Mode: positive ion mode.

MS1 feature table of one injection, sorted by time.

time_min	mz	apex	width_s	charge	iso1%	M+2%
10.93	145.933	1.0e1	4	-	-	-
10.95	184.984	3.6e1	10	-	-	-
10.96	111.980	2.3e1	6	-	-	-
10.96	201.004	1.6e1	4	-	-	-
10.96	333.138	1.3e1	5	-	-	-
10.96	144.982	1.3e1	3	-	-	-
10.96	101.011	8.1e0	8	-	-	-
10.97	254.907	6.1e0	4	-	-	-
10.98	115.963	3.2e1	5	-	-	-
10.98	125.966	7.1e0	5	-	-	-
10.99	163.991	9.1e0	6	-	-	-
11.00	577.276	2.3e1	5	-	-	-
11.00	110.518	1.0e1	8	-	-	-
11.01	577.266	2.0e1	5	-	-	-
11.01	117.966	1.5e1	4	-	-	-
11.01	101.071	1.5e1	12	-	-	-
11.01	102.088	1.2e1	5	-	-	-
11.02	130.966	4.0e1	37	-	-	-
11.02	124.958	7.1e0	6	-	-	-
11.03	111.520	3.5e1	49	-	-	-
11.03	184.988	2.9e1	6	-	-	-
11.04	137.985	8.8e0	4	-	-	-
11.04	138.975	7.4e0	3	-	-	-
11.05	113.015	2.4e1	7	-	-	-
11.06	184.983	3.0e1	5	-	-	-
11.06	169.979	1.2e1	4	-	-	-
11.07	159.969	1.4e1	5	-	-	-
11.07	157.999	1.3e1	6	-	-	-
11.07	696.397	9.7e0	6	-	-	-
11.07	101.508	6.1e0	10	-	-	-
11.08	144.984	1.4e1	5	-	-	-
11.08	337.283	8.1e0	5	-	-	-
11.09	278.221	1.3e1	3	-	-	-
11.09	223.986	9.1e0	2	-	-	-
11.09	155.976	7.1e0	3	-	-	-
11.09	139.988	4.8e1	7	-	-	-
11.09	114.968	1.3e1	8	-	-	-
11.10	115.966	2.5e1	6	-	-	-
11.10	140.962	8.6e0	5	-	-	-
11.10	101.010	8.1e0	4	-	-	-
11.11	130.969	3.4e1	8	-	-	-
11.12	163.990	7.1e0	2	-	-	-
11.13	102.088	9.1e0	4	-	-	-
11.15	559.183	1.5e1	6	-	-	-
11.15	165.992	1.2e1	4	-	-	-
11.15	505.257	4.9e1	6	1	23	-
11.15	112.519	2.0e1	21	-	-	-
11.15	488.258	1.3e1	5	-	-	-
11.15	528.265	7.1e0	5	-	-	-
11.16	139.985	3.9e1	6	-	-	-
11.16	125.969	8.1e0	6	-	-	-
11.17	184.988	3.6e1	3	-	-	-
11.18	112.964	2.0e1	3	-	-	-
11.19	337.268	2.3e1	5	-	-	-
11.19	126.959	1.0e1	6	-	-	-
11.20	137.967	8.1e0	3	-	-	-
11.20	154.998	2.4e1	5	-	-	-
11.21	236.941	6.1e0	3	-	-	-
11.24	334.161	8.1e0	5	-	-	-
11.25	619.250	1.7e1	6	-	-	-
11.25	335.161	9.1e0	4	-	-	-
11.26	184.986	3.3e1	8	-	-	-
11.26	523.955	7.1e0	3	-	-	-
11.26	111.518	3.1e1	7	-	-	-
11.26	165.988	1.6e1	10	-	-	-
11.26	288.626	1.3e1	4	-	-	-
11.27	287.629	1.4e1	4	-	-	-
11.28	453.243	8.1e0	3	-	-	-
11.31	561.279	3.0e1	5	-	-	-
11.31	113.019	1.9e1	4	-	-	-
11.31	142.984	1.2e1	5	-	-	-
11.33	169.974	9.1e0	5	-	-	-
11.34	632.193	3.5e1	6	-	-	-
11.34	128.952	3.1e1	5	-	-	-
11.34	601.272	1.8e1	3	-	-	-
11.34	144.982	1.3e1	10	-	-	-
11.34	114.970	8.9e0	5	-	-	-
11.35	635.197	4.9e1	7	-	-	-
11.35	143.958	3.6e1	15	-	-	-
11.35	533.361	6.1e0	2	-	-	-
11.36	537.299	4.1e1	5	-	-	-
11.36	355.278	1.5e1	4	-	-	-
11.36	261.221	2.0e1	8	-	-	-
11.36	111.980	1.7e1	5	-	-	-
11.37	199.990	1.1e1	4	-	-	-
11.38	337.273	2.1e1	7	-	-	-
11.39	156.990	1.4e1	6	-	-	-
11.39	732.285	1.2e1	4	-	-	-
11.39	110.517	8.1e0	5	-	-	-
11.41	482.327	1.5e1	3	-	-	-
11.41	140.956	1.3e1	3	-	-	-
11.42	241.885	3.6e1	15	-	-	-
11.43	154.994	3.0e1	3	-	-	-
11.43	117.962	1.4e1	5	-	-	-
11.43	101.505	9.1e0	4	-	-	-
11.44	184.985	3.8e1	13	-	-	-
11.44	128.954	3.2e1	6	-	-	-
11.44	159.960	1.0e1	6	-	-	-
11.45	201.003	1.3e1	4	-	-	-
11.45	101.069	9.1e0	5	-	-	-
